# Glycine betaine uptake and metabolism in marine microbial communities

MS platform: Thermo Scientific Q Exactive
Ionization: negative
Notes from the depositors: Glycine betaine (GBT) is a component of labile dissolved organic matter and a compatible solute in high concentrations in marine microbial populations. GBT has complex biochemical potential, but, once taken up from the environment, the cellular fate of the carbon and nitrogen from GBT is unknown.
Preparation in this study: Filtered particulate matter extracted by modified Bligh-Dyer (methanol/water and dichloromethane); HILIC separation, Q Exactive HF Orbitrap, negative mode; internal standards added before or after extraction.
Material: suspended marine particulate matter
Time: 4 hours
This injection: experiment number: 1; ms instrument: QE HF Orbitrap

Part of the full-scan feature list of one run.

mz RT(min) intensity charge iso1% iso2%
60.9874 0.06 1.8e6 - - -
61.9872 0.07 3.4e6 - - -
80.9639 0.10 4.4e6 - - -
65.9973 0.11 5.7e6 - - -
83.0239 0.11 5.6e6 - - -
68.0129 0.11 3.3e6 - - -
74.0235 0.11 3.0e6 - - -
96.9589 0.11 2.2e6 - - -
63.9612 0.11 1.8e6 - - -
91.0290 0.11 1.5e6 - - -
98.0236 0.11 1.5e6 - - -
184.0067 0.11 1.3e6 - - -
69.0082 0.11 1.3e6 - - -
122.0349 0.11 1.3e6 - - -
82.0286 0.11 1.2e6 - - -
107.0352 0.11 1.1e6 - - -
226.0541 0.11 1.1e6 1 18 -
96.0079 0.11 9.5e5 - - -
78.9176 0.11 6.1e5 - - -
134.8936 0.12 3.1e6 - - -
115.9196 0.12 2.0e6 - - -
99.9246 0.12 1.6e6 - - -
216.8535 0.12 1.4e6 - - -
114.9330 0.12 1.3e6 - - -
136.8907 0.12 1.0e6 - - -
118.9258 0.12 7.2e5 - - -
94.9918 0.12 6.3e5 - - -
117.9276 0.13 2.9e6 1 6 -
60.9961 0.13 8.4e5 - - -
61.0010 0.13 8.2e5 - - -
61.9828 0.13 7.0e5 - - -
109.0760 0.13 6.4e5 - - -
80.9640 0.14 2.2e6 - - -
60.9882 0.14 2.2e6 1 11 -
60.9829 0.14 1.1e6 1 7 -
60.9958 0.15 4.4e6 - - -
75.0075 0.15 2.4e6 - - -
61.0008 0.15 1.1e6 - - -
60.9878 0.16 5.3e6 1 6 -
60.9885 0.16 1.7e6 - - -
